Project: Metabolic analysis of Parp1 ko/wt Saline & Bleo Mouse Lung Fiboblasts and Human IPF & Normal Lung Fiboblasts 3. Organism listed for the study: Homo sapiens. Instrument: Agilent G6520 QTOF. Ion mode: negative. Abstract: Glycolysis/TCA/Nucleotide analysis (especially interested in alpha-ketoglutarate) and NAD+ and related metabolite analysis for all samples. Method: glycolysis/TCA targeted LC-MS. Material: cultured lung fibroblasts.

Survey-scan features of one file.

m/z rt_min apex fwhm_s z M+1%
230.992 4.69 7.8e2 21 - -
252.200 4.69 6.6e2 12 - -
209.153 4.71 1.5e3 32 - -
342.159 4.71 8.7e2 20 - -
1008.000 4.71 8.5e2 37 - -
131.030 4.71 6.3e2 9 - -
250.186 4.72 9.4e2 23 - -
982.305 4.72 6.7e2 16 - -
294.182 4.74 1.3e3 27 - -
235.180 4.74 1.3e3 89 - -
199.167 4.74 7.7e2 7 - -
559.302 4.76 1.3e3 28 - -
833.517 4.76 8.5e2 29 - -
969.004 4.76 6.0e2 28 - -
388.826 4.76 5.8e2 44 - -
558.290 4.77 1.2e3 31 - -
819.522 4.79 8.0e2 41 - -
343.225 4.79 6.3e2 18 - -
433.302 4.79 6.2e2 5 - -
253.361 4.81 8.1e2 10 - -
244.062 4.81 6.9e2 10 - -
835.529 4.81 6.8e2 42 1 63
323.184 4.81 6.3e2 11 - -
143.033 4.82 9.8e2 8 - -
154.945 4.82 7.9e2 21 - -
280.978 4.82 6.5e2 13 - -
201.033 4.82 6.1e2 9 - -
157.036 4.84 1.6e3 17 - -
319.231 4.84 1.0e3 22 - -
257.140 4.84 9.9e2 18 - -
357.928 4.84 6.5e2 9 - -
280.974 4.84 6.0e2 12 - -
513.225 4.86 7.9e2 49 - -
340.992 4.86 6.7e2 24 - -
223.020 4.87 9.5e2 11 - -
421.114 4.87 6.1e2 6 - -
183.007 4.89 6.2e2 12 - -
125.023 4.89 5.9e2 11 - -
208.071 4.91 1.3e3 151 - -
212.089 4.91 8.6e2 18 - -
511.297 4.92 1.6e3 28 - -
195.138 4.92 1.3e3 33 - -
240.124 4.92 7.4e2 9 - -
150.934 4.92 6.2e2 19 - -
152.038 4.92 6.1e2 11 - -
532.276 4.94 1.3e3 35 - -
152.932 4.94 6.0e2 17 - -
1007.997 4.96 9.6e2 33 - -
277.213 4.96 8.7e2 11 - -
157.037 4.97 1.6e3 4 - -
123.043 4.97 7.5e2 17 - -
323.192 4.97 7.0e2 10 - -
387.017 4.97 5.9e2 20 - -
380.990 4.97 5.8e2 8 - -
247.168 4.99 1.0e3 23 - -
533.285 5.01 1.6e3 29 - -
172.983 5.01 1.4e3 10 - -
174.990 5.01 8.3e2 20 - -
331.263 5.01 6.7e2 14 - -
1005.011 5.01 6.0e2 46 - -
320.230 5.01 5.9e2 31 - -
153.033 5.02 1.2e3 25 - -
354.049 5.02 9.4e2 11 - -
188.041 5.02 6.0e2 13 - -
157.035 5.04 1.8e3 16 - -
447.133 5.04 1.0e3 26 - -
218.029 5.04 9.0e2 21 - -
529.254 5.06 9.9e2 28 - -
212.085 5.06 9.6e2 12 - -
255.376 5.06 7.4e2 32 - -
508.275 5.07 8.6e2 39 - -
321.234 5.07 7.0e2 7 - -
347.010 5.07 6.6e2 30 - -
289.110 5.07 6.3e2 15 - -
297.150 5.09 7.5e2 14 - -
421.114 5.09 6.9e2 8 - -
169.073 5.09 6.9e2 51 - -
295.156 5.09 6.6e2 16 - -
355.047 5.09 6.1e2 8 - -
335.225 5.09 5.8e2 24 - -
177.039 5.10 9.9e2 38 - -
269.234 5.14 1.7e3 8 - -
251.097 5.15 1.1e3 14 - -
223.169 5.15 9.2e2 25 - -
299.000 5.15 8.9e2 51 - -
693.969 5.15 8.5e2 29 - -
269.139 5.15 7.5e2 26 - -
275.050 5.15 6.4e2 6 - -
983.236 5.15 5.8e2 16 - -
483.177 5.17 1.7e3 31 - -
181.063 5.17 1.1e3 31 - -
300.261 5.17 9.9e2 27 - -
379.088 5.17 6.2e2 12 - -
603.964 5.17 6.0e2 11 - -
134.894 5.19 1.6e3 53 - -
698.621 5.19 7.6e2 84 - -
481.263 5.20 9.9e2 14 - -
244.065 5.20 9.8e2 38 - -
294.067 5.20 6.7e2 11 - -
241.145 5.22 1.1e3 10 - -
